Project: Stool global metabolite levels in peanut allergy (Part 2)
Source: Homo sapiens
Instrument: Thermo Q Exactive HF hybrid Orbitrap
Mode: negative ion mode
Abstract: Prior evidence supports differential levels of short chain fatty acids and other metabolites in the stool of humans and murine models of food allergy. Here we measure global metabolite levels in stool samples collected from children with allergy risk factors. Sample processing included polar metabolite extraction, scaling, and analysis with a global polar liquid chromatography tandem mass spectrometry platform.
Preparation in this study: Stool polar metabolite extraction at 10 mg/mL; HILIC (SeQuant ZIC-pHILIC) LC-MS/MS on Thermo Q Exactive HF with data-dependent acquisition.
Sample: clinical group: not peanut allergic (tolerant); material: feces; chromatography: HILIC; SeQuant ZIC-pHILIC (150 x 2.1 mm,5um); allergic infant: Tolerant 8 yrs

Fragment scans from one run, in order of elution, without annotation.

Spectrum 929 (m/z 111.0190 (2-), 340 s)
111.019; 999
90.763; 22
86.589; 21
82.703; 24
79.209; 19
79.169; 19
79.068; 20
79.039; 21
75.672; 27
64.421; 19

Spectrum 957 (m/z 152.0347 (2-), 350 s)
152.035; 422
133.466; 10
126.055; 37
108.045; 999
107.885; 10
107.037; 11
104.017; 14
81.825; 10
63.961; 39

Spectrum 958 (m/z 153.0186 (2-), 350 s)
153.019; 903
123.008; 36
109.029; 999
108.021; 748
95.013; 40
85.028; 29
81.033; 27

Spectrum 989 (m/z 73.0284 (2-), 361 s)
73.028; 999

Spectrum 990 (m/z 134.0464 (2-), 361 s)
134.046; 999
107.884; 6
107.035; 182
92.024; 54
89.831; 8
89.796; 7
86.367; 6
85.765; 7
81.824; 8
74.865; 6

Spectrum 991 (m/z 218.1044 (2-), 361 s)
218.104; 473
160.062; 999
146.081; 103
134.046; 181
133.051; 91
117.020; 55
107.036; 127
92.024; 35
88.039; 219
71.049; 27

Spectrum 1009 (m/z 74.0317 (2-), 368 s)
77.949; 7
75.674; 6
74.032; 999

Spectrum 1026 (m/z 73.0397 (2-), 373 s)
73.028; 999

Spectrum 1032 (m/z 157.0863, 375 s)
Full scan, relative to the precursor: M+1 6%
157.086; 999
107.874; 6

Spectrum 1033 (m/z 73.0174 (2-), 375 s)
73.028; 999

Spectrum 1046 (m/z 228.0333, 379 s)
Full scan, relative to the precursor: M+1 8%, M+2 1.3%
228.034; 295
184.043; 984
156.048; 659
151.063; 112
150.055; 999
138.055; 256
126.055; 145
125.030; 95
124.040; 83
122.060; 244

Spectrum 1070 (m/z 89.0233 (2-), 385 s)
101.117; 18
89.023; 999
87.007; 21
86.367; 21
82.518; 20
82.512; 19
78.883; 17
75.710; 17
72.325; 18
71.013; 22

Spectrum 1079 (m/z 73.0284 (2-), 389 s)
73.028; 999

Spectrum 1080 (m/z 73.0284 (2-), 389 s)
73.028; 999

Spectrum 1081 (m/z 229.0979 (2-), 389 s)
229.098; 999
185.108; 493
185.047; 132
183.092; 91
157.051; 80
151.059; 155
142.065; 279
116.050; 698
100.039; 658
92.050; 161

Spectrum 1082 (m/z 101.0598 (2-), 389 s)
107.886; 32
105.286; 25
101.060; 999
79.145; 29
79.111; 28
75.785; 24
72.173; 26
60.992; 131
56.995; 232
54.130; 25

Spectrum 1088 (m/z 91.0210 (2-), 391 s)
107.878; 11
93.000; 747
91.021; 185
77.943; 10
75.961; 56
74.990; 999
59.966; 117
59.013; 13

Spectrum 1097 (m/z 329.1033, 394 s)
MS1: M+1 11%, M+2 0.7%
329.104; 999
285.114; 228
241.124; 268
133.065; 50
131.049; 91
121.029; 47
119.049; 30
109.065; 210
107.049; 39
106.042; 29

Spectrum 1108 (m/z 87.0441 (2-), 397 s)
96.220; 13
90.713; 11
87.044; 999
82.629; 11
75.641; 12
75.613; 13
75.608; 13
75.558; 11
70.693; 12
58.933; 12

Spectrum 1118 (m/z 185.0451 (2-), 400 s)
185.045; 999
167.035; 362
143.034; 111
125.024; 358
123.045; 114
113.023; 168
111.008; 218
99.044; 228
85.028; 160
59.013; 136

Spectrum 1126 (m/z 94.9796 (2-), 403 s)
94.980; 433
76.969; 999

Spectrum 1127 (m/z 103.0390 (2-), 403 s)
107.867; 21
107.859; 17
103.039; 243
86.350; 29
79.099; 19
77.932; 19
75.693; 21
72.502; 18
72.497; 20
59.013; 999

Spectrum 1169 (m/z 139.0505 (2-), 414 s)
155.627; 999
139.051; 915
96.230; 870
86.368; 923
82.785; 737
79.406; 726
79.220; 764
77.947; 791
69.537; 732
58.939; 988

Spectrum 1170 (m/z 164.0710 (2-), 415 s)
183.695; 19
164.071; 999
155.477; 20
147.045; 941
133.303; 22
120.045; 185
86.369; 17
75.770; 18
75.735; 19
72.008; 234

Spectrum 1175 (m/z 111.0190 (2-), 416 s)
122.904; 33
111.019; 999
107.881; 40
86.364; 41
86.292; 34
82.466; 34
82.294; 34
78.685; 33
76.124; 34
75.274; 34

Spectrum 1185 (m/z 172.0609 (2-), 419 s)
172.061; 999
155.446; 9
128.071; 248
126.055; 91
110.060; 52
98.060; 9
88.040; 36
86.024; 8
84.044; 355
82.635; 8

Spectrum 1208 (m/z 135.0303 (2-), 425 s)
135.030; 999
133.362; 9
133.015; 12
95.476; 7
92.024; 653
82.975; 8
79.253; 8
79.248; 8
66.008; 25
65.013; 79

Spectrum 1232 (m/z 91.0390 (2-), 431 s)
93.000; 697
89.023; 29
75.961; 43
74.990; 999
72.992; 27
71.013; 32
59.966; 122
59.013; 389
58.005; 16

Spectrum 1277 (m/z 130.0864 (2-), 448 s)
133.288; 21
130.087; 999
107.875; 12
90.550; 8
82.849; 9
82.783; 8
82.635; 11
82.386; 9
79.084; 9
77.940; 9

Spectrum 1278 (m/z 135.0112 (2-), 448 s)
133.245; 111
121.786; 125
101.073; 127
92.024; 999
90.776; 108
82.714; 135
79.956; 531
76.969; 431
70.696; 109
63.961; 370
